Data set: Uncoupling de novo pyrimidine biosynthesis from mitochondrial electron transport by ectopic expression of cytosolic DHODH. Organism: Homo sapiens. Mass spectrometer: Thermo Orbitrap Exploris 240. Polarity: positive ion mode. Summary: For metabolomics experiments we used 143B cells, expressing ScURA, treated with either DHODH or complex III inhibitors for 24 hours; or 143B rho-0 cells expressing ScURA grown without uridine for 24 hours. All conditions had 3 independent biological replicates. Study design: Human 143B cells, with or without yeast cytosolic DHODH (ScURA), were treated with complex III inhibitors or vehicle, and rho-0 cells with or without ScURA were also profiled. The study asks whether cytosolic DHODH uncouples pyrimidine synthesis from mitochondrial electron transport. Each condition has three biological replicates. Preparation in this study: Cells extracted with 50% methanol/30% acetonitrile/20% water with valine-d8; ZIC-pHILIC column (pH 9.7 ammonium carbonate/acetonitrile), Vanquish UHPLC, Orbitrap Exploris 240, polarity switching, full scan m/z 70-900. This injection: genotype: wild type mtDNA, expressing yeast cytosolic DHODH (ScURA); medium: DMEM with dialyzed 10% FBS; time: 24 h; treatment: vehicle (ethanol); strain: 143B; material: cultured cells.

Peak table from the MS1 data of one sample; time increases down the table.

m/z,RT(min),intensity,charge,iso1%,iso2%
712.151,8.89,3.0e5,-,-,-
711.937,8.89,2.5e5,-,-,-
830.759,8.89,1.8e5,-,-,-
193.998,8.89,1.8e5,-,-,-
830.842,8.89,1.4e5,-,-,-
774.237,8.89,8.3e4,-,-,-
718.935,8.89,7.7e4,-,-,-
294.905,8.89,7.2e4,-,-,-
774.544,8.89,7.1e4,-,-,-
293.907,8.91,1.7e5,-,-,-
391.884,8.91,1.0e5,-,-,-
664.675,8.91,1.0e5,-,-,-
392.882,8.91,7.2e4,-,-,-
838.756,8.91,6.9e4,-,-,-
333.931,8.91,6.7e4,-,-,-
205.082,8.93,4.0e5,-,-,-
139.988,8.93,1.7e5,-,-,-
830.258,8.93,1.2e5,3,223,-
141.983,8.93,7.5e4,-,-,-
334.934,8.93,7.5e4,-,-,-
774.468,8.93,7.0e4,-,-,-
475.953,8.93,6.7e4,-,-,-
720.223,8.94,1.1e5,-,-,-
712.438,8.94,9.7e4,-,-,-
630.196,8.94,8.4e4,-,-,-
476.944,8.96,3.6e5,1,12,16
427.095,8.96,3.2e5,1,14,-
830.425,8.96,2.7e5,-,-,-
316.904,8.96,1.6e5,-,-,-
720.080,8.96,1.3e5,-,-,-
720.367,8.96,8.5e4,-,-,-
696.843,8.96,6.8e4,-,-,-
474.948,8.97,8.6e5,-,-,-
109.028,8.97,3.7e5,-,-,-
712.008,8.97,3.1e5,-,-,-
276.155,8.97,1.2e5,-,-,-
483.015,8.97,6.9e4,-,-,-
278.994,8.99,1.0e6,1,8,42
320.021,8.99,3.6e5,1,10,36
694.848,8.99,1.3e5,-,-,-
207.005,8.99,1.3e5,-,-,-
500.023,8.99,1.0e5,-,-,-
549.399,8.99,9.0e4,-,-,-
380.964,8.99,8.2e4,-,-,-
160.043,9.00,1.6e5,-,-,-
448.835,9.00,1.0e5,-,-,-
218.943,9.00,9.2e4,-,-,-
382.959,9.00,7.3e4,-,-,-
398.953,9.02,2.3e5,-,-,-
767.086,9.02,1.3e5,-,-,-
338.886,9.02,9.7e4,-,-,-
454.959,9.02,9.5e4,-,-,-
258.663,9.04,1.7e5,2,42,-
245.057,9.04,1.1e5,-,-,-
400.949,9.04,1.0e5,-,-,-
120.966,9.04,8.9e4,-,-,-
460.825,9.05,2.2e5,-,-,-
528.839,9.05,1.1e5,-,-,-
414.897,9.05,9.4e4,-,-,-
496.930,9.05,8.1e4,-,-,-
706.942,9.05,7.4e4,-,-,-
191.066,9.07,1.0e6,1,7,-
777.187,9.07,2.5e5,-,-,-
358.876,9.07,1.6e5,-,-,-
777.495,9.07,8.4e4,-,-,-
198.953,9.08,3.8e5,-,-,-
142.948,9.08,2.0e5,-,-,-
213.048,9.08,1.3e5,-,-,-
283.019,9.10,8.3e5,1,7,-
219.005,9.10,7.6e5,1,7,-
225.016,9.10,1.8e5,-,-,-
402.978,9.10,7.6e4,-,-,-
220.935,9.10,7.4e4,-,-,-
261.037,9.11,6.5e5,1,8,-
237.016,9.11,5.6e5,-,-,-
313.030,9.11,5.0e5,-,-,-
306.095,9.11,1.3e5,-,-,-
278.064,9.11,9.1e4,-,-,-
255.026,9.11,7.9e4,-,-,-
291.048,9.11,7.7e4,-,-,-
273.037,9.13,4.7e5,1,10,-
705.797,9.13,2.9e5,1,39,-
201.984,9.13,7.9e4,-,-,-
336.106,9.13,7.5e4,-,-,-
330.073,9.13,7.4e4,-,-,-
776.955,9.15,1.5e5,-,-,-
589.045,9.16,6.1e5,1,18,-
665.040,9.16,2.2e5,-,-,-
777.418,9.16,1.6e5,-,-,-
715.145,9.16,1.1e5,-,-,-
684.256,9.16,1.1e5,-,-,-
611.026,9.16,1.0e5,-,-,-
209.059,9.16,7.6e4,-,-,-
567.062,9.18,2.0e5,-,-,-
823.428,9.18,1.8e5,-,-,-
580.974,9.18,8.1e4,-,-,-
687.022,9.18,7.7e4,-,-,-
777.264,9.19,2.7e5,-,-,-
502.987,9.19,1.2e5,-,-,-
64.899,9.19,1.0e5,-,-,-
68.661,9.19,7.0e4,-,-,-
706.083,9.21,1.1e6,-,-,-
422.036,9.21,9.7e5,1,12,-
131.118,9.21,5.8e5,1,9,-
151.096,9.21,4.4e5,-,-,-
823.596,9.21,2.7e5,-,-,-
207.998,9.21,1.5e5,-,-,-
741.904,9.21,1.3e5,-,-,-
703.957,9.21,9.5e4,-,-,-
705.940,9.22,7.5e5,-,-,-
706.370,9.22,7.5e5,-,-,-
204.087,9.22,7.2e5,-,-,-
706.513,9.22,5.5e5,-,-,-
194.118,9.22,4.8e5,-,-,-
241.155,9.22,4.6e5,-,-,-
258.110,9.22,4.2e5,-,-,-
277.199,9.22,3.4e5,-,-,-
291.130,9.22,3.3e5,-,-,-
250.038,9.22,3.1e5,-,-,-
706.656,9.22,3.0e5,-,-,-
168.069,9.22,2.4e5,-,-,-
306.181,9.22,2.2e5,-,-,-
618.575,9.22,1.9e5,-,-,-
842.286,9.22,1.7e5,-,-,-
426.992,9.22,1.5e5,-,-,-
388.254,9.22,1.5e5,-,-,-
620.199,9.22,1.4e5,-,-,-
708.511,9.22,1.4e5,-,-,-
618.701,9.22,1.2e5,-,-,-
824.097,9.22,1.1e5,-,-,-
649.945,9.22,1.0e5,-,-,-
88.039,9.22,9.7e4,-,-,-
545.960,9.22,9.1e4,-,-,-
166.086,9.22,8.8e4,-,-,-
661.900,9.22,8.8e4,-,-,-
824.265,9.22,8.1e4,-,-,-
68.675,9.22,7.1e4,-,-,-
68.647,9.22,6.9e4,-,-,-
186.016,9.24,7.8e5,-,-,-
136.062,9.24,7.6e5,-,-,-
618.450,9.24,4.7e5,-,-,-
605.980,9.24,4.1e5,1,13,-
776.878,9.24,2.2e5,-,-,-
223.118,9.24,2.0e5,-,-,-
100.039,9.24,1.6e5,-,-,-
549.511,9.24,1.2e5,-,-,-
683.967,9.25,2.5e5,-,-,-
605.947,9.25,9.3e4,-,-,-
570.999,9.27,6.7e5,1,23,14
617.698,9.27,4.7e5,-,-,-
563.923,9.27,3.3e5,-,-,-
693.012,9.27,3.2e5,1,17,-
725.926,9.27,2.9e5,1,25,-
823.763,9.27,2.8e5,-,-,-
247.094,9.27,2.3e5,-,-,-
564.920,9.27,2.2e5,-,-,-
97.991,9.27,2.0e5,-,-,-
525.030,9.27,1.7e5,-,-,-
348.070,9.27,1.6e5,-,-,-
139.018,9.27,1.3e5,-,-,-
545.949,9.27,1.0e5,-,-,-
313.176,9.27,9.9e4,-,-,-
127.001,9.27,9.7e4,-,-,-
627.949,9.28,3.3e5,1,25,-
823.930,9.28,1.9e5,-,-,-
586.977,9.28,1.7e5,-,-,-
830.257,9.28,1.1e5,-,-,-
400.244,9.28,9.5e4,-,-,-
622.070,9.28,9.5e4,-,-,-
659.979,9.28,9.2e4,-,-,-
681.070,9.28,8.3e4,-,-,-
567.970,9.28,8.3e4,-,-,-
828.090,9.30,5.5e5,2,52,-
621.194,9.30,4.8e5,2,62,-
710.508,9.30,4.1e5,-,-,-
828.424,9.30,3.9e5,-,-,-
484.277,9.30,2.7e5,1,25,-
122.071,9.30,2.1e5,-,-,-
213.095,9.30,2.0e5,-,-,-
565.918,9.30,1.6e5,-,-,-
580.950,9.30,1.6e5,-,-,-
621.820,9.30,1.4e5,-,-,-
254.160,9.30,1.2e5,-,-,-
546.999,9.30,1.2e5,-,-,-
553.061,9.30,1.1e5,-,-,-
220.133,9.30,1.1e5,-,-,-
621.444,9.32,6.4e5,-,-,-
841.534,9.32,2.1e5,-,-,-
827.756,9.32,1.9e5,1,80,-
681.213,9.32,1.2e5,-,-,-
105.074,9.32,1.1e5,-,-,-
551.955,9.32,7.0e4,-,-,-
647.936,9.32,6.8e4,-,-,-
710.221,9.33,9.3e5,-,-,-
709.792,9.33,9.1e5,-,-,-
710.365,9.33,5.1e5,-,-,-
712.151,9.33,2.4e5,-,-,-
212.090,9.33,2.3e5,-,-,-
643.927,9.33,1.6e5,-,-,-
715.228,9.33,9.4e4,-,-,-
